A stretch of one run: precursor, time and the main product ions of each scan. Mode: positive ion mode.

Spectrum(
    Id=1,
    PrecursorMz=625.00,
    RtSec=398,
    data={621.427: 10, 620.425: 35, 609.383: 16, 535.219: 11, 513.254: 16, 512.250: 56, 484.256: 12, 467.232: 24, 461.271: 10, 449.219: 9, 447.293: 34, 427.269: 9, 425.248: 12, 425.162: 9, 373.221: 45, 349.198: 10, 329.138: 20, 282.132: 17, 281.129: 100, 280.206: 9, 279.095: 17, 270.222: 10, 268.208: 11, 266.192: 35, 254.192: 10, 253.134: 11, 252.176: 19, 236.145: 18, 207.067: 10, 201.047: 15, 149.024: 10, 133.087: 15, 130.067: 14, 114.092: 16, 91.054: 11, 84.960: 19}
)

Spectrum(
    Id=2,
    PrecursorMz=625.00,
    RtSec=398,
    data={621.428: 13, 620.425: 37, 609.382: 23, 513.253: 18, 512.250: 59, 484.257: 12, 467.234: 25, 461.271: 11, 447.293: 51, 425.245: 15, 425.166: 12, 409.221: 12, 373.220: 40, 351.216: 10, 349.197: 12, 329.136: 40, 282.132: 16, 281.129: 100, 280.207: 11, 279.094: 17, 270.221: 12, 268.207: 13, 266.193: 39, 254.191: 11, 253.134: 13, 252.175: 20, 236.144: 13, 207.066: 11, 201.047: 16, 159.083: 11, 133.086: 14, 130.066: 12, 128.062: 12, 114.092: 19, 91.055: 14, 84.960: 19}
)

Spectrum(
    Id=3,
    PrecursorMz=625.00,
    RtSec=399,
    data={620.424: 36, 609.382: 33, 513.255: 19, 512.251: 56, 507.341: 24, 467.236: 30, 461.272: 15, 448.298: 16, 447.293: 76, 425.246: 21, 409.223: 14, 373.219: 40, 351.215: 14, 349.198: 16, 329.137: 81, 313.179: 14, 282.133: 15, 281.129: 100, 280.207: 14, 279.094: 27, 268.206: 20, 266.191: 44, 252.176: 24, 236.144: 15, 201.047: 27, 159.081: 19, 155.086: 15, 149.024: 13, 133.087: 18, 130.066: 14, 128.063: 18, 115.055: 15, 114.092: 23, 105.034: 14, 91.055: 19, 84.960: 28}
)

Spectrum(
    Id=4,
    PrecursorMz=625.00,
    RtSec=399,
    data={620.423: 21, 609.381: 38, 512.252: 35, 507.341: 30, 467.235: 15, 461.273: 18, 453.337: 28, 448.296: 19, 447.293: 88, 425.233: 14, 373.218: 24, 351.214: 18, 349.199: 16, 330.139: 14, 329.136: 100, 313.180: 15, 303.168: 34, 283.097: 24, 281.128: 57, 280.208: 14, 279.094: 25, 270.222: 14, 268.207: 22, 266.191: 35, 252.176: 23, 201.047: 20, 159.081: 21, 155.085: 16, 133.087: 19, 128.063: 20, 115.054: 17, 114.092: 24, 105.034: 20, 99.045: 14, 91.054: 20, 84.960: 29}
)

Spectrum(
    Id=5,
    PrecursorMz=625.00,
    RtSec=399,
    data={611.351: 14, 609.381: 37, 512.253: 15, 507.339: 24, 471.346: 29, 461.274: 14, 454.339: 20, 453.336: 67, 448.297: 22, 447.293: 100, 435.325: 15, 425.238: 30, 373.217: 17, 351.213: 23, 349.195: 14, 329.136: 87, 309.129: 14, 303.168: 78, 283.097: 55, 281.129: 24, 279.094: 22, 268.206: 21, 268.073: 14, 266.192: 31, 252.174: 18, 201.047: 22, 155.084: 15, 141.070: 15, 133.089: 20, 128.062: 18, 122.061: 14, 115.055: 19, 114.092: 20, 105.034: 16, 91.055: 23, 84.960: 25}
)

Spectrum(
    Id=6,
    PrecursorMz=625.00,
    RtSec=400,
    data={611.358: 13, 609.382: 30, 511.256: 15, 507.342: 15, 506.227: 16, 472.351: 14, 471.347: 48, 454.340: 29, 453.337: 97, 448.297: 19, 447.293: 95, 435.326: 20, 427.266: 12, 425.229: 14, 375.302: 12, 351.214: 18, 329.136: 47, 309.129: 13, 304.172: 16, 303.169: 100, 284.101: 11, 283.097: 68, 279.094: 16, 268.207: 12, 268.074: 21, 266.191: 20, 240.079: 12, 201.047: 17, 157.101: 11, 133.087: 11, 128.063: 12, 115.055: 12, 114.092: 15, 105.034: 11, 91.054: 15, 84.960: 19}
)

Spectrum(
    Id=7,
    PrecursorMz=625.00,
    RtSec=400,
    data={611.357: 12, 609.381: 23, 506.729: 10, 506.227: 19, 472.351: 13, 471.347: 48, 461.272: 9, 454.340: 28, 453.336: 100, 448.297: 20, 447.293: 100, 435.325: 22, 427.265: 11, 425.226: 10, 375.301: 34, 351.215: 15, 329.137: 22, 309.127: 9, 304.172: 15, 303.168: 99, 293.220: 10, 284.101: 11, 283.097: 77, 279.094: 13, 268.207: 11, 268.074: 23, 266.191: 16, 240.079: 16, 227.108: 12, 201.047: 12, 163.059: 11, 128.063: 10, 115.055: 9, 114.092: 12, 91.054: 10, 84.960: 13}
)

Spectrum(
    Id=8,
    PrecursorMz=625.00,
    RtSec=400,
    data={611.356: 8, 609.382: 17, 506.729: 6, 506.227: 13, 489.358: 6, 472.352: 9, 471.347: 32, 454.340: 19, 453.336: 67, 448.296: 21, 447.293: 100, 435.326: 15, 425.229: 8, 376.304: 13, 375.301: 53, 351.214: 11, 329.137: 7, 304.171: 11, 303.168: 77, 293.222: 12, 284.101: 11, 283.097: 62, 279.095: 10, 268.207: 7, 268.073: 19, 266.193: 11, 240.233: 8, 240.079: 13, 227.107: 10, 211.145: 7, 201.048: 12, 193.133: 6, 163.058: 7, 114.092: 7, 91.054: 7, 84.960: 11}
)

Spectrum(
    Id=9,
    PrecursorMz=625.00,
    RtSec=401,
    data={611.353: 5, 609.382: 12, 557.221: 6, 513.277: 6, 506.227: 7, 471.347: 18, 461.270: 5, 454.341: 11, 453.336: 36, 448.297: 21, 447.293: 100, 435.327: 8, 376.304: 18, 375.301: 78, 351.215: 8, 329.105: 7, 304.172: 8, 303.169: 47, 293.221: 16, 284.101: 8, 283.097: 47, 279.095: 8, 268.208: 6, 268.074: 14, 266.193: 8, 240.232: 10, 240.079: 9, 227.108: 8, 211.144: 9, 201.047: 7, 193.133: 10, 177.058: 5, 133.087: 5, 114.092: 6, 91.055: 5, 84.960: 8}
)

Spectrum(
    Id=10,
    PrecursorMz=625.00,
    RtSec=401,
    data={611.349: 4, 609.383: 9, 557.220: 5, 513.276: 4, 506.228: 4, 471.346: 7, 454.340: 4, 453.336: 16, 448.296: 22, 447.292: 100, 417.282: 4, 376.304: 22, 375.301: 92, 351.212: 6, 349.199: 4, 329.103: 4, 303.168: 25, 294.225: 4, 293.222: 18, 284.100: 5, 283.097: 28, 280.206: 4, 279.094: 7, 268.208: 5, 268.073: 8, 266.192: 5, 240.233: 8, 240.078: 5, 227.107: 4, 211.144: 10, 201.048: 7, 193.133: 11, 133.087: 4, 114.092: 5, 91.054: 4, 84.960: 8}
)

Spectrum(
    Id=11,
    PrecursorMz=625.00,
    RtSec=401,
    data={609.382: 6, 557.222: 4, 461.269: 3, 453.336: 6, 449.298: 4, 448.296: 22, 447.293: 100, 441.249: 3, 417.281: 4, 376.303: 19, 375.300: 83, 351.215: 4, 349.198: 3, 303.167: 10, 294.225: 3, 293.222: 17, 283.097: 14, 282.222: 4, 280.207: 3, 279.094: 6, 270.223: 3, 268.207: 4, 268.073: 4, 266.191: 4, 254.193: 3, 248.144: 3, 240.233: 5, 211.144: 9, 201.047: 6, 193.134: 9, 163.058: 3, 157.102: 3, 133.089: 5, 114.092: 4, 91.055: 3, 84.960: 7}
)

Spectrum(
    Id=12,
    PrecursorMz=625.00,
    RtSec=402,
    data={609.384: 3, 575.304: 2, 453.339: 2, 449.299: 3, 448.297: 21, 447.293: 100, 441.247: 3, 439.358: 3, 423.361: 2, 417.282: 2, 407.114: 2, 376.304: 14, 375.301: 59, 351.215: 3, 349.198: 2, 303.167: 3, 294.225: 2, 293.223: 12, 283.097: 5, 282.222: 5, 280.207: 3, 279.094: 5, 270.222: 2, 268.207: 3, 266.192: 4, 254.191: 2, 248.144: 5, 240.233: 2, 211.145: 6, 201.047: 5, 193.134: 6, 157.101: 2, 133.083: 2, 114.091: 3, 91.055: 3, 84.960: 6}
)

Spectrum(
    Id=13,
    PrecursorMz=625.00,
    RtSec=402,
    data={609.387: 2, 575.304: 2, 547.311: 2, 489.267: 2, 463.264: 2, 449.298: 3, 448.296: 22, 447.293: 100, 441.247: 3, 439.358: 4, 423.362: 2, 407.111: 9, 401.095: 2, 376.304: 7, 375.301: 32, 353.229: 2, 351.215: 2, 349.194: 2, 293.222: 6, 282.222: 5, 280.206: 2, 279.094: 5, 270.223: 2, 268.208: 3, 266.192: 3, 254.192: 3, 248.144: 4, 211.144: 3, 207.065: 2, 201.047: 5, 193.133: 3, 133.086: 3, 115.054: 2, 114.092: 4, 91.055: 2, 84.960: 5}
)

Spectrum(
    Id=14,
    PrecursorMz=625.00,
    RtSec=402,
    data={575.303: 2, 489.268: 2, 461.269: 2, 449.299: 3, 448.296: 21, 447.293: 100, 441.248: 3, 439.357: 4, 423.086: 3, 408.115: 4, 407.111: 25, 401.094: 6, 376.305: 3, 375.300: 14, 353.231: 3, 351.214: 2, 349.197: 2, 325.033: 5, 319.016: 3, 293.221: 3, 282.222: 3, 280.206: 3, 279.094: 5, 268.207: 2, 266.192: 4, 254.192: 3, 248.144: 3, 242.955: 3, 220.974: 2, 207.066: 3, 201.047: 4, 133.087: 4, 114.092: 3, 105.070: 2, 91.055: 3, 84.960: 4}
)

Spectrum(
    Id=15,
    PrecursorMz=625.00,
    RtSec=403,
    data={502.208: 2, 449.299: 3, 448.296: 22, 447.293: 100, 441.247: 2, 439.357: 4, 423.085: 4, 409.111: 2, 408.115: 6, 407.111: 38, 401.095: 10, 375.300: 5, 353.229: 2, 325.033: 8, 319.016: 4, 282.221: 2, 281.051: 2, 280.207: 2, 279.094: 5, 268.208: 2, 266.192: 3, 265.108: 2, 254.192: 2, 248.144: 3, 242.955: 5, 236.938: 2, 220.973: 4, 207.066: 3, 201.047: 5, 198.966: 3, 133.086: 3, 114.092: 3, 91.055: 3, 84.960: 4}
)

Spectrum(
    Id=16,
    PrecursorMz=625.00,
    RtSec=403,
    data={502.204: 2, 449.299: 3, 448.296: 21, 447.293: 100, 439.358: 3, 423.086: 5, 409.112: 2, 408.115: 7, 407.111: 44, 401.094: 11, 325.033: 9, 319.016: 5, 281.050: 3, 280.206: 2, 279.094: 5, 268.208: 2, 266.191: 3, 265.108: 2, 254.192: 2, 248.144: 2, 242.955: 6, 236.938: 3, 220.973: 6, 207.066: 3, 202.963: 2, 201.047: 5, 198.965: 3, 184.074: 2, 151.039: 2, 149.024: 2, 133.087: 3, 114.091: 3, 105.070: 2, 91.055: 2, 84.960: 4}
)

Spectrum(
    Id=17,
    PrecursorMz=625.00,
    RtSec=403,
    data={502.206: 2, 449.299: 3, 448.296: 21, 447.508: 2, 447.293: 100, 439.357: 2, 423.085: 5, 417.246: 2, 409.111: 2, 408.115: 6, 407.111: 38, 402.099: 1, 401.095: 10, 325.033: 8, 319.016: 5, 281.051: 2, 280.206: 2, 279.094: 4, 268.208: 2, 266.191: 3, 265.107: 2, 248.144: 2, 242.955: 6, 236.939: 3, 220.973: 5, 207.066: 3, 202.963: 1, 201.047: 4, 198.965: 3, 184.074: 2, 149.024: 2, 133.086: 2, 114.092: 3, 105.070: 2, 91.055: 2, 84.960: 3}
)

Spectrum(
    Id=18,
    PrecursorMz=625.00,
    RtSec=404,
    data={520.373: 1, 463.263: 1, 449.298: 4, 448.296: 21, 447.507: 2, 447.293: 100, 423.086: 3, 409.112: 2, 408.114: 5, 407.111: 32, 401.095: 8, 349.200: 1, 325.033: 6, 319.016: 4, 281.050: 1, 280.207: 2, 279.095: 4, 268.207: 2, 266.192: 3, 265.107: 2, 248.144: 2, 242.955: 5, 236.939: 2, 220.973: 4, 207.067: 2, 201.047: 3, 198.965: 2, 151.040: 1, 149.024: 2, 133.087: 2, 117.092: 1, 114.092: 2, 107.086: 1, 95.086: 2, 91.055: 2, 84.960: 3}
)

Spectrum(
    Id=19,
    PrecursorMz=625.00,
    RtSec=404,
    data={535.292: 2, 520.375: 2, 463.264: 1, 449.297: 4, 448.296: 21, 447.507: 2, 447.293: 100, 447.233: 1, 427.267: 2, 423.086: 2, 408.114: 4, 407.111: 24, 401.094: 5, 349.198: 1, 331.237: 2, 325.034: 5, 319.017: 2, 287.173: 2, 280.206: 2, 279.093: 3, 268.207: 2, 266.192: 3, 248.144: 3, 242.955: 3, 237.111: 2, 220.973: 2, 210.149: 2, 207.065: 2, 201.047: 3, 149.024: 1, 133.086: 2, 114.092: 2, 105.070: 1, 95.086: 2, 91.054: 2, 84.960: 3}
)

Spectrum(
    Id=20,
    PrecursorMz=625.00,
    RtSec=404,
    data={463.264: 1, 455.352: 3, 449.298: 3, 448.297: 22, 447.508: 2, 447.293: 100, 437.342: 2, 427.266: 2, 425.226: 2, 423.088: 2, 408.116: 2, 407.112: 16, 401.094: 3, 351.214: 2, 349.196: 2, 331.236: 6, 325.033: 3, 319.017: 1, 287.173: 6, 280.206: 2, 279.095: 3, 268.207: 2, 266.192: 4, 250.160: 2, 248.144: 2, 242.955: 2, 237.111: 2, 210.149: 3, 207.066: 2, 201.047: 3, 133.086: 2, 128.066: 2, 114.092: 2, 105.070: 2, 91.055: 2, 84.960: 3}
)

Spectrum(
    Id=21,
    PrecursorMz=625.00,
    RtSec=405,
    data={463.264: 2, 455.352: 4, 449.298: 3, 448.297: 21, 447.508: 2, 447.293: 100, 437.342: 2, 427.265: 2, 425.227: 2, 409.222: 1, 407.111: 9, 353.229: 1, 351.214: 2, 349.199: 1, 332.239: 2, 331.236: 10, 288.176: 2, 287.173: 15, 284.237: 2, 280.207: 2, 279.094: 3, 268.208: 3, 266.191: 4, 248.143: 2, 237.110: 2, 210.149: 4, 207.066: 2, 201.047: 3, 133.085: 2, 128.067: 2, 119.086: 2, 114.092: 2, 105.070: 2, 95.086: 2, 91.054: 2, 84.960: 3}
)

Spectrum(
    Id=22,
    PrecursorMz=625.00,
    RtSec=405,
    data={463.264: 2, 455.351: 5, 449.299: 3, 448.296: 22, 447.507: 2, 447.293: 100, 437.342: 3, 425.226: 2, 409.220: 4, 407.241: 2, 407.110: 4, 367.174: 2, 355.154: 3, 351.214: 3, 349.198: 2, 349.137: 2, 332.240: 2, 331.236: 12, 288.177: 4, 287.174: 31, 280.207: 2, 279.095: 3, 268.207: 3, 266.191: 4, 250.160: 2, 248.145: 2, 210.149: 5, 201.047: 3, 133.087: 2, 128.067: 2, 119.087: 2, 114.092: 2, 105.071: 2, 95.086: 2, 91.055: 2, 84.960: 3}
)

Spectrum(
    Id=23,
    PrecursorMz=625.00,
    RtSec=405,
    data={613.357: 2, 491.318: 2, 455.351: 6, 449.298: 3, 448.296: 21, 447.293: 100, 437.342: 3, 423.237: 2, 410.224: 2, 409.220: 10, 407.239: 2, 407.111: 2, 367.174: 2, 355.153: 5, 353.230: 2, 351.213: 3, 349.197: 2, 349.136: 4, 332.238: 2, 331.236: 10, 288.177: 7, 287.173: 47, 284.238: 2, 280.207: 2, 279.093: 4, 268.207: 3, 266.191: 3, 210.149: 3, 207.066: 2, 201.047: 4, 183.113: 2, 133.086: 2, 114.092: 2, 101.035: 3, 91.055: 3, 84.960: 4}
)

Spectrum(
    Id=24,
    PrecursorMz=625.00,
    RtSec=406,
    data={579.369: 2, 511.158: 5, 491.317: 2, 455.353: 4, 449.298: 3, 448.296: 21, 447.293: 100, 437.343: 2, 410.224: 4, 409.220: 17, 407.240: 2, 367.173: 2, 355.153: 6, 353.228: 3, 351.215: 3, 349.198: 3, 349.137: 5, 331.236: 8, 289.187: 3, 288.177: 9, 287.173: 56, 280.206: 2, 279.094: 4, 268.207: 3, 266.191: 4, 265.189: 2, 265.108: 3, 210.149: 3, 207.066: 3, 201.047: 3, 183.114: 3, 149.024: 2, 114.092: 2, 101.035: 3, 91.055: 3, 84.960: 4}
)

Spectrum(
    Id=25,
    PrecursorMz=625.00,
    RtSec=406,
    data={579.371: 2, 512.163: 5, 511.278: 2, 511.159: 21, 491.320: 3, 455.354: 3, 449.299: 3, 448.297: 21, 447.294: 100, 410.225: 4, 409.220: 22, 407.242: 3, 367.175: 3, 355.154: 5, 353.230: 5, 349.199: 2, 349.137: 4, 331.236: 5, 329.138: 2, 289.187: 3, 288.177: 10, 287.174: 59, 284.237: 2, 280.206: 3, 279.094: 4, 268.208: 3, 266.192: 4, 265.108: 10, 207.066: 5, 201.048: 4, 183.113: 2, 149.024: 5, 114.092: 2, 101.035: 3, 91.054: 3, 84.960: 4}
)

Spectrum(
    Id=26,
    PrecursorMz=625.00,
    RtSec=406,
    data={579.371: 3, 512.162: 16, 511.277: 3, 511.158: 63, 491.319: 4, 469.332: 5, 455.353: 3, 451.322: 3, 449.299: 4, 448.297: 20, 447.293: 100, 410.224: 4, 409.221: 21, 407.241: 4, 400.207: 3, 355.152: 3, 353.229: 6, 349.197: 3, 349.137: 3, 329.137: 6, 289.188: 4, 288.177: 7, 287.174: 50, 280.207: 4, 279.093: 5, 268.208: 4, 266.193: 5, 266.110: 4, 265.108: 26, 207.066: 10, 201.047: 5, 149.024: 14, 128.063: 3, 114.092: 3, 91.055: 4, 84.960: 5}
)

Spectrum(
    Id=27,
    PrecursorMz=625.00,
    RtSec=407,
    data={579.369: 3, 527.131: 4, 513.164: 4, 512.161: 25, 511.275: 2, 511.157: 100, 491.317: 4, 469.331: 9, 455.352: 4, 451.320: 5, 448.297: 14, 447.293: 64, 437.341: 3, 423.362: 3, 409.219: 10, 407.239: 4, 353.229: 3, 329.136: 8, 289.187: 3, 288.175: 3, 287.174: 22, 287.089: 3, 280.207: 3, 279.094: 4, 269.092: 2, 268.207: 2, 266.192: 4, 266.111: 5, 265.108: 39, 207.066: 14, 201.047: 4, 149.024: 19, 133.088: 4, 128.063: 3, 91.054: 3, 84.960: 4}
)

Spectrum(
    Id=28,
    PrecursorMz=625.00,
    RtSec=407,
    data={579.372: 2, 527.132: 4, 513.164: 5, 512.161: 25, 511.387: 3, 511.275: 2, 511.158: 100, 491.317: 3, 470.334: 2, 469.332: 8, 455.352: 3, 451.320: 4, 448.297: 7, 447.293: 33, 437.341: 3, 423.361: 2, 409.220: 3, 407.242: 2, 329.137: 7, 287.174: 6, 287.090: 4, 280.208: 2, 279.095: 2, 269.093: 2, 266.192: 2, 266.111: 5, 265.108: 38, 207.066: 13, 201.047: 2, 171.080: 2, 166.124: 2, 149.024: 19, 133.087: 2, 128.062: 2, 91.055: 2, 84.960: 3}
)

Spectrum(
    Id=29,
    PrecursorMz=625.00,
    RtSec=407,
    data={527.131: 4, 513.164: 5, 512.161: 26, 511.386: 3, 511.274: 2, 511.158: 100, 491.318: 3, 470.335: 2, 469.331: 5, 455.351: 3, 451.319: 3, 448.296: 4, 447.293: 20, 437.341: 2, 423.362: 2, 329.137: 7, 287.174: 2, 287.089: 4, 280.207: 2, 279.094: 2, 269.092: 2, 266.193: 2, 266.111: 5, 265.107: 38, 208.069: 1, 207.065: 13, 201.048: 2, 189.055: 2, 171.081: 2, 166.123: 3, 150.028: 1, 149.024: 19, 128.063: 2, 105.034: 2, 91.055: 1, 84.960: 2}
)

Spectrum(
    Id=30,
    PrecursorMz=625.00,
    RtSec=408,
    data={579.370: 1, 560.251: 3, 527.132: 5, 515.229: 2, 513.165: 5, 512.161: 26, 511.386: 3, 511.274: 2, 511.157: 100, 491.319: 4, 469.330: 2, 455.352: 2, 451.321: 1, 448.296: 2, 447.292: 12, 437.341: 1, 329.136: 8, 313.105: 2, 287.089: 4, 279.094: 2, 269.092: 4, 266.192: 2, 266.111: 5, 265.107: 38, 247.058: 2, 208.069: 2, 207.065: 14, 201.047: 2, 189.055: 1, 171.081: 1, 166.123: 3, 150.027: 1, 149.023: 19, 128.063: 2, 105.034: 2, 84.960: 2}
)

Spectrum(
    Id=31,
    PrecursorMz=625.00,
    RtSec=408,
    data={579.372: 2, 560.251: 4, 527.131: 4, 515.231: 3, 513.164: 4, 512.161: 26, 511.386: 3, 511.274: 2, 511.157: 100, 491.318: 5, 453.116: 2, 448.297: 2, 447.293: 10, 439.358: 2, 330.140: 1, 329.136: 10, 313.105: 2, 287.089: 3, 280.206: 2, 279.095: 2, 277.143: 2, 269.093: 7, 266.191: 2, 266.111: 5, 265.107: 37, 247.058: 2, 208.069: 1, 207.065: 14, 201.048: 2, 189.056: 2, 166.123: 2, 149.023: 18, 128.062: 2, 105.034: 3, 91.054: 1, 84.960: 2}
)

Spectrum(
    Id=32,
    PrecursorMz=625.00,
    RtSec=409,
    data={619.332: 2, 579.370: 2, 561.255: 2, 560.250: 6, 527.132: 4, 515.230: 4, 513.163: 4, 512.161: 25, 511.386: 3, 511.274: 2, 511.157: 100, 491.318: 7, 453.116: 3, 447.293: 8, 439.357: 3, 329.136: 11, 313.105: 3, 305.100: 2, 287.089: 3, 280.206: 2, 279.093: 3, 277.141: 5, 269.092: 8, 266.191: 2, 266.111: 5, 265.108: 35, 208.069: 2, 207.065: 16, 201.047: 3, 195.138: 3, 149.023: 18, 128.063: 3, 109.101: 2, 105.033: 3, 91.054: 2, 84.960: 3}
)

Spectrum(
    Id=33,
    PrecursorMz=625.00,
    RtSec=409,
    data={619.331: 2, 579.370: 3, 560.252: 5, 527.132: 4, 515.229: 4, 513.165: 4, 512.161: 25, 511.387: 3, 511.158: 100, 491.319: 9, 453.116: 4, 447.292: 7, 447.238: 2, 439.358: 3, 335.186: 2, 329.136: 13, 313.105: 2, 305.100: 2, 299.124: 3, 287.090: 3, 280.207: 2, 279.094: 3, 277.142: 9, 269.092: 7, 266.193: 3, 266.110: 5, 265.108: 32, 207.065: 19, 201.047: 4, 195.138: 6, 149.024: 19, 128.063: 3, 109.101: 3, 105.034: 3, 91.055: 3, 84.960: 3}
)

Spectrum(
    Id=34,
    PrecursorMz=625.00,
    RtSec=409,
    data={579.369: 3, 560.252: 3, 527.131: 4, 515.230: 3, 513.164: 5, 512.161: 26, 511.386: 3, 511.157: 100, 491.318: 9, 453.115: 5, 447.292: 5, 447.239: 2, 445.276: 3, 335.183: 2, 329.136: 10, 305.101: 4, 299.125: 4, 287.090: 3, 280.206: 2, 279.095: 4, 277.141: 12, 269.092: 5, 266.192: 2, 266.111: 4, 265.107: 30, 247.059: 2, 208.070: 2, 207.065: 22, 201.047: 3, 195.138: 7, 149.133: 3, 149.023: 18, 128.063: 2, 109.101: 4, 91.054: 3, 84.960: 4}
)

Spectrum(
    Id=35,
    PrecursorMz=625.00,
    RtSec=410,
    data={579.370: 2, 527.132: 4, 513.164: 4, 512.161: 25, 511.386: 3, 511.158: 100, 492.322: 2, 491.319: 9, 453.115: 5, 447.292: 4, 447.239: 2, 445.277: 3, 367.174: 2, 329.136: 7, 305.099: 4, 299.124: 3, 287.090: 3, 280.206: 2, 279.094: 3, 277.141: 11, 269.093: 2, 266.191: 2, 266.111: 4, 265.108: 29, 247.059: 3, 208.069: 3, 207.065: 23, 201.047: 4, 195.138: 7, 149.133: 2, 149.023: 18, 139.076: 2, 119.086: 2, 109.102: 4, 91.055: 2, 84.960: 3}
)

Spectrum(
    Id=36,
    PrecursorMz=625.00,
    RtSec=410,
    data={579.369: 2, 527.132: 4, 513.164: 4, 512.161: 25, 511.386: 3, 511.158: 100, 492.322: 2, 491.319: 9, 453.116: 5, 447.292: 3, 445.276: 3, 423.362: 4, 367.177: 2, 329.137: 4, 305.099: 4, 299.123: 2, 287.089: 3, 284.238: 2, 280.207: 2, 279.094: 3, 277.141: 9, 266.192: 2, 266.111: 4, 265.107: 30, 247.059: 3, 208.069: 2, 207.065: 23, 201.047: 3, 195.138: 6, 149.134: 2, 149.024: 18, 109.102: 3, 107.086: 2, 105.070: 2, 91.055: 2, 84.960: 3}
)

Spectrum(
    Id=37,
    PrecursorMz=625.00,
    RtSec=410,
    data={599.393: 2, 581.384: 5, 579.370: 2, 534.240: 3, 527.373: 2, 527.132: 5, 513.163: 4, 512.161: 25, 511.386: 3, 511.158: 100, 491.319: 8, 453.116: 5, 447.293: 3, 445.277: 3, 424.365: 5, 423.362: 18, 405.351: 3, 305.099: 5, 287.089: 3, 284.237: 2, 280.206: 2, 279.094: 3, 277.141: 5, 268.207: 2, 266.191: 2, 266.111: 4, 265.107: 28, 247.059: 2, 208.069: 2, 207.065: 21, 201.047: 4, 195.138: 3, 149.024: 17, 109.101: 3, 91.055: 2, 84.960: 3}
)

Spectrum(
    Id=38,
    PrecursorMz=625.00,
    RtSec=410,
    data={600.397: 3, 599.394: 7, 582.387: 6, 581.383: 16, 579.371: 2, 534.742: 4, 534.240: 7, 527.372: 8, 527.131: 5, 513.163: 4, 512.161: 25, 511.385: 3, 511.157: 100, 509.362: 3, 491.318: 10, 453.115: 5, 447.292: 3, 445.277: 5, 424.365: 17, 423.362: 57, 406.355: 3, 405.351: 9, 305.095: 6, 287.087: 3, 279.094: 5, 277.142: 3, 268.207: 3, 266.191: 3, 266.111: 4, 265.107: 28, 247.058: 3, 207.065: 22, 201.046: 4, 149.023: 17, 109.102: 3, 84.960: 3}
)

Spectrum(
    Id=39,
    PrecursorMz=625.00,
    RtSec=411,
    data={600.397: 5, 599.394: 14, 582.387: 11, 581.384: 29, 534.742: 5, 534.240: 11, 528.377: 5, 527.373: 16, 527.132: 3, 513.164: 3, 512.161: 19, 511.158: 74, 509.363: 5, 491.318: 8, 481.087: 3, 453.117: 4, 445.277: 5, 425.369: 4, 424.366: 31, 423.362: 100, 406.355: 5, 405.352: 18, 309.118: 4, 305.093: 6, 287.086: 3, 279.094: 5, 266.191: 3, 265.107: 21, 217.196: 3, 207.065: 17, 203.180: 4, 201.164: 3, 201.047: 6, 163.060: 3, 149.023: 13}
)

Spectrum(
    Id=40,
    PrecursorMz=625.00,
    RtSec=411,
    data={600.397: 5, 599.394: 14, 582.387: 11, 581.383: 29, 534.740: 5, 534.239: 9, 528.375: 5, 527.372: 15, 512.161: 11, 511.157: 44, 509.362: 5, 491.318: 6, 453.116: 3, 445.276: 4, 425.369: 4, 424.365: 30, 423.362: 100, 406.355: 5, 405.351: 17, 323.097: 3, 309.119: 4, 305.092: 5, 279.094: 4, 274.274: 4, 266.191: 3, 265.107: 12, 240.232: 3, 217.195: 3, 207.065: 12, 203.179: 4, 201.165: 3, 201.046: 4, 163.061: 3, 149.023: 8}
)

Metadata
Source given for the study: cover crops
Material: root exudate
Method: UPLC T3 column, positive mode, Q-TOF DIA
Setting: hydroponic
Dataset: CoverCrop RootExudates LCMS/MS DIA
